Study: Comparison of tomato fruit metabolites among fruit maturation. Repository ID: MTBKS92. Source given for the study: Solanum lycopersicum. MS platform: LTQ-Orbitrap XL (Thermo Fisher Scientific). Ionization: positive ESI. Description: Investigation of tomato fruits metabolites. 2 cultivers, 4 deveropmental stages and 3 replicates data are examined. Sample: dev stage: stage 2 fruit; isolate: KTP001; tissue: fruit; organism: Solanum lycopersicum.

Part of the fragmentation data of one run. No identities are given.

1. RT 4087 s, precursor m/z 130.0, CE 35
83.8; 28 | 102.0; 1 | 109.9; 3 | 112.0; 2 | 121.4; 4
129.9; 100

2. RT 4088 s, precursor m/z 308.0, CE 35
174.9; 3 | 202.0; 12 | 207.9; 4 | 209.0; 4 | 243.9; 52
245.0; 7 | 265.8; 39 | 279.9; 85 | 290.1; 8 | 307.9; 100

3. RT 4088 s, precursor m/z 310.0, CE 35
201.8; 5 | 203.9; 10 | 244.0; 17 | 245.2; 4 | 245.9; 34
267.9; 47 | 281.9; 100 | 292.1; 6 | 293.1; 6 | 309.9; 94

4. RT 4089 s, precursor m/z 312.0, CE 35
203.8; 14 | 205.8; 7 | 210.9; 5 | 245.9; 40 | 247.0; 7
248.0; 17 | 269.8; 50 | 283.9; 100 | 294.1; 14 | 312.0; 100

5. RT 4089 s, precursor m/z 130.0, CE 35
83.8; 29 | 102.0; 1 | 109.8; 3 | 111.9; 2 | 121.3; 3
129.8; 100

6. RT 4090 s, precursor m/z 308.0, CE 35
201.8; 14 | 207.9; 4 | 209.1; 5 | 243.9; 59 | 244.9; 6
265.8; 41 | 279.9; 100 | 280.9; 3 | 290.1; 8 | 307.9; 93

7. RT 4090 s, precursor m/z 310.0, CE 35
201.9; 5 | 203.9; 11 | 243.9; 18 | 245.9; 35 | 247.0; 5
267.8; 41 | 282.0; 92 | 292.1; 5 | 293.2; 4 | 309.9; 100

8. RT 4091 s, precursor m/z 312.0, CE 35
203.8; 9 | 205.9; 6 | 211.1; 6 | 246.0; 31 | 248.0; 15
269.8; 42 | 283.9; 100 | 293.7; 5 | 294.3; 21 | 311.9; 92

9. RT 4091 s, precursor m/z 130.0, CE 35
83.8; 27 | 101.9; 1 | 109.9; 3 | 111.8; 2 | 118.9; 1
121.4; 3 | 129.9; 100

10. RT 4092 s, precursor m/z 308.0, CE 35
174.8; 3 | 201.9; 16 | 208.0; 5 | 209.0; 5 | 243.9; 54
245.0; 7 | 265.8; 45 | 279.9; 100 | 290.2; 6 | 307.9; 99

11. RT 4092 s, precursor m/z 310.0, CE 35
201.9; 5 | 203.9; 10 | 244.0; 21 | 245.9; 43 | 247.0; 5
267.9; 46 | 281.9; 100 | 291.9; 5 | 293.2; 3 | 309.9; 97

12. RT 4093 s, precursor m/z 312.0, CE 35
203.7; 9 | 246.0; 33 | 247.0; 8 | 248.0; 18 | 269.7; 48
270.8; 5 | 283.8; 98 | 294.0; 17 | 295.1; 5 | 311.9; 100

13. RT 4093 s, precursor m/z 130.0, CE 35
83.8; 27 | 101.9; 1 | 109.9; 3 | 111.9; 1 | 121.4; 3
129.9; 100

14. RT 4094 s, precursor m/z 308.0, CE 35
174.8; 2 | 201.9; 14 | 208.0; 3 | 209.1; 4 | 243.9; 52
244.9; 6 | 265.9; 43 | 279.9; 91 | 290.0; 8 | 307.9; 100

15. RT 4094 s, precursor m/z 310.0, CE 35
201.9; 5 | 203.9; 9 | 243.9; 17 | 245.9; 36 | 247.0; 4
267.8; 39 | 281.9; 92 | 292.1; 4 | 293.0; 3 | 310.0; 100

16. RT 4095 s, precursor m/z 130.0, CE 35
83.8; 27 | 88.9; 1 | 109.7; 3 | 111.9; 1 | 121.3; 3
129.8; 100

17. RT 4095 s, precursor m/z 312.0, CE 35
203.8; 6 | 205.9; 7 | 245.9; 32 | 247.2; 5 | 248.0; 21
269.8; 36 | 283.8; 100 | 294.1; 13 | 295.1; 6 | 311.9; 92

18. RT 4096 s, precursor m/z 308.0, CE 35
174.8; 4 | 202.0; 15 | 208.0; 5 | 209.0; 3 | 243.9; 51
245.0; 9 | 265.8; 43 | 279.9; 95 | 290.1; 7 | 307.9; 100

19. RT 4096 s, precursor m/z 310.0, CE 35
201.8; 4 | 203.9; 10 | 209.0; 4 | 243.9; 16 | 246.0; 38
247.1; 3 | 267.8; 41 | 281.9; 94 | 292.1; 6 | 309.8; 100

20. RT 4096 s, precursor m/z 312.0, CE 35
113.8; 5 | 203.8; 6 | 245.9; 31 | 247.0; 7 | 247.9; 14
269.8; 43 | 283.9; 100 | 294.0; 18 | 295.1; 5 | 311.9; 88

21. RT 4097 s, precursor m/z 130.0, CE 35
83.8; 27 | 88.9; 1 | 101.9; 1 | 109.9; 3 | 112.0; 2
118.9; 1 | 121.4; 3 | 129.9; 100

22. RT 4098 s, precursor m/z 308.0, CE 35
201.9; 15 | 208.0; 4 | 209.0; 4 | 243.9; 56 | 245.0; 9
265.8; 45 | 279.9; 98 | 281.0; 3 | 290.0; 6 | 307.9; 100

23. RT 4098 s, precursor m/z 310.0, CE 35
201.9; 5 | 204.0; 9 | 208.0; 5 | 243.9; 16 | 246.0; 36
247.1; 6 | 267.9; 40 | 281.9; 100 | 292.0; 7 | 309.9; 100

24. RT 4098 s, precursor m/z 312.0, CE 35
113.9; 6 | 203.8; 7 | 246.0; 33 | 248.0; 12 | 248.9; 5
269.8; 45 | 283.9; 100 | 294.0; 19 | 295.1; 7 | 311.9; 92

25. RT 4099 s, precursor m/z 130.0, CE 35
83.8; 29 | 102.0; 1 | 109.9; 3 | 111.8; 1 | 121.4; 4
129.8; 100

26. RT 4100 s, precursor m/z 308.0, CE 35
175.0; 2 | 201.9; 13 | 208.0; 4 | 209.0; 4 | 244.0; 53
245.0; 6 | 265.8; 37 | 279.9; 89 | 290.2; 7 | 307.9; 100

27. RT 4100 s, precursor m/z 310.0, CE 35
201.8; 4 | 203.9; 9 | 244.0; 15 | 245.3; 4 | 245.9; 32
247.1; 5 | 267.9; 43 | 281.9; 95 | 292.1; 5 | 310.0; 100

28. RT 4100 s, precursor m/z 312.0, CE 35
113.9; 4 | 203.9; 7 | 206.0; 5 | 246.0; 33 | 247.9; 24
269.9; 39 | 283.9; 100 | 294.0; 20 | 294.9; 5 | 311.9; 96

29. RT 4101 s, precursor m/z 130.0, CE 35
83.8; 26 | 102.0; 1 | 109.9; 3 | 112.0; 2 | 118.9; 1
121.4; 3 | 129.9; 100

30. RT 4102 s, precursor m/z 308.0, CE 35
174.9; 2 | 201.8; 15 | 208.0; 3 | 209.0; 4 | 244.0; 52
245.1; 5 | 266.0; 36 | 279.9; 83 | 289.9; 7 | 307.9; 100

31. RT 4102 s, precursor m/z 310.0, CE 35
201.8; 4 | 203.8; 8 | 209.0; 3 | 243.9; 17 | 245.9; 36
247.0; 4 | 267.8; 40 | 281.9; 97 | 292.2; 5 | 309.9; 100

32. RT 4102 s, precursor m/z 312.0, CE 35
203.9; 8 | 245.9; 34 | 247.0; 9 | 248.1; 16 | 269.9; 40
283.3; 8 | 283.9; 100 | 294.0; 16 | 295.0; 8 | 311.9; 95

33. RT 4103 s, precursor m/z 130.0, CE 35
83.8; 27 | 102.0; 1 | 109.9; 3 | 111.9; 1 | 121.4; 3
129.9; 100

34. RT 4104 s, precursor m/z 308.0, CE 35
174.8; 3 | 201.9; 13 | 208.0; 4 | 209.0; 3 | 243.9; 54
244.9; 8 | 265.8; 42 | 279.9; 93 | 290.1; 7 | 307.9; 100

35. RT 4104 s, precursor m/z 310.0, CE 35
202.0; 5 | 203.9; 10 | 244.0; 19 | 245.3; 4 | 246.0; 31
247.0; 5 | 267.8; 43 | 281.9; 95 | 292.0; 5 | 309.9; 100

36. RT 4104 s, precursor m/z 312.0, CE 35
113.9; 5 | 203.9; 9 | 205.8; 5 | 246.0; 33 | 247.0; 4
247.9; 21 | 269.8; 42 | 283.9; 100 | 294.0; 19 | 312.0; 100

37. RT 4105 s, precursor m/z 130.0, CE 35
83.8; 28 | 101.9; 1 | 109.9; 3 | 112.0; 2 | 121.4; 4
129.8; 100

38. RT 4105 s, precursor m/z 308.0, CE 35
174.9; 3 | 201.9; 16 | 208.0; 5 | 209.0; 6 | 244.0; 58
244.9; 8 | 265.8; 48 | 279.9; 100 | 290.1; 7 | 307.9; 100

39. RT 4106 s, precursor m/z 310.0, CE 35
202.0; 4 | 203.9; 9 | 208.0; 4 | 243.9; 18 | 245.9; 41
246.9; 5 | 267.8; 44 | 281.9; 93 | 292.0; 7 | 309.9; 100

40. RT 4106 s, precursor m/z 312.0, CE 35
113.8; 7 | 203.8; 10 | 206.0; 5 | 246.0; 29 | 246.9; 5
247.9; 22 | 269.8; 41 | 283.9; 100 | 294.1; 12 | 312.0; 89

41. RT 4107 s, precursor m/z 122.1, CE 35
100.9; 1 | 113.4; 1 | 121.9; 100

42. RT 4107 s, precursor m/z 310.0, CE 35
201.9; 4 | 203.9; 11 | 209.0; 3 | 244.0; 21 | 246.0; 33
247.0; 3 | 267.9; 39 | 282.0; 96 | 292.1; 6 | 309.8; 100

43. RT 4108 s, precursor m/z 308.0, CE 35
201.9; 14 | 208.0; 3 | 209.0; 5 | 244.0; 52 | 245.1; 7
265.9; 38 | 279.9; 100 | 281.0; 3 | 290.1; 7 | 307.9; 94

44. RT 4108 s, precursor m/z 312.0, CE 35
204.0; 9 | 205.9; 6 | 246.0; 34 | 247.0; 5 | 248.0; 19
269.7; 39 | 283.8; 100 | 294.1; 13 | 295.0; 5 | 311.9; 93

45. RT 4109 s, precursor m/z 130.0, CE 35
83.8; 28 | 101.9; 1 | 109.8; 2 | 112.0; 1 | 118.9; 1
121.5; 2 | 129.8; 100

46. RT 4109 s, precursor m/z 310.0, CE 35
201.9; 5 | 203.9; 9 | 208.9; 3 | 243.9; 18 | 245.9; 38
247.0; 5 | 267.8; 43 | 281.9; 90 | 292.0; 4 | 309.9; 100

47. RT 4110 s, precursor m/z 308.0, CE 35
174.8; 3 | 201.8; 17 | 207.9; 5 | 209.0; 4 | 243.9; 58
245.0; 11 | 265.8; 39 | 279.9; 100 | 290.0; 6 | 307.9; 100

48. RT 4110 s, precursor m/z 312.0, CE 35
204.0; 11 | 205.9; 5 | 246.0; 33 | 247.0; 6 | 248.0; 17
269.9; 38 | 276.0; 6 | 283.9; 100 | 294.1; 18 | 311.9; 80

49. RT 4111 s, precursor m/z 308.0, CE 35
175.0; 3 | 201.9; 16 | 208.1; 3 | 209.0; 3 | 244.0; 51
245.0; 7 | 265.9; 39 | 279.9; 94 | 290.0; 8 | 307.9; 100

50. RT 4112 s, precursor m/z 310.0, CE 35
201.8; 4 | 203.9; 9 | 209.0; 3 | 244.0; 20 | 246.0; 38
247.0; 4 | 267.8; 45 | 281.9; 97 | 292.0; 4 | 309.9; 100

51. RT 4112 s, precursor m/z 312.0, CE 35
203.9; 9 | 206.0; 5 | 245.9; 33 | 247.3; 5 | 248.1; 15
269.8; 36 | 283.9; 100 | 294.1; 14 | 294.9; 5 | 311.9; 90

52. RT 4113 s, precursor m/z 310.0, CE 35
201.8; 4 | 204.0; 9 | 243.9; 18 | 245.0; 4 | 246.0; 35
247.0; 4 | 267.8; 39 | 281.9; 97 | 292.2; 4 | 309.9; 100

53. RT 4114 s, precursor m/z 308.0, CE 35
201.9; 16 | 208.0; 4 | 208.9; 5 | 243.9; 55 | 245.1; 7
265.8; 44 | 279.9; 100 | 281.0; 2 | 290.0; 9 | 307.9; 96

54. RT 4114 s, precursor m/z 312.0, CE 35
203.8; 8 | 205.8; 5 | 246.0; 32 | 246.9; 4 | 247.9; 19
269.8; 34 | 283.9; 100 | 294.0; 16 | 295.0; 5 | 311.9; 84

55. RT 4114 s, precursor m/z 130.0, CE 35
83.7; 28 | 101.9; 1 | 109.8; 3 | 112.0; 1 | 121.4; 3
129.8; 100

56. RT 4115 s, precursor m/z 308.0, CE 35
174.9; 2 | 201.9; 16 | 208.0; 4 | 208.9; 4 | 243.9; 53
244.9; 7 | 265.9; 40 | 279.9; 99 | 290.2; 7 | 307.9; 100

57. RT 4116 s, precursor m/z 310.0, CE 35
201.9; 6 | 203.8; 11 | 208.0; 3 | 244.0; 17 | 245.9; 42
247.1; 5 | 267.8; 45 | 281.9; 100 | 292.0; 4 | 309.9; 100

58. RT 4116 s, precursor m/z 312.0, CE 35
113.9; 6 | 204.0; 8 | 245.9; 40 | 247.9; 18 | 267.1; 4
269.8; 47 | 276.2; 5 | 283.9; 100 | 293.9; 9 | 311.9; 94

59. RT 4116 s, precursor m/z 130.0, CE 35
83.8; 27 | 88.9; 1 | 101.9; 1 | 109.8; 3 | 111.9; 1
118.9; 1 | 121.4; 4 | 129.8; 100

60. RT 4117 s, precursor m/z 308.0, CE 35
174.8; 2 | 201.9; 14 | 208.0; 4 | 208.9; 5 | 243.9; 57
244.9; 7 | 265.8; 43 | 279.9; 96 | 290.0; 6 | 307.9; 100
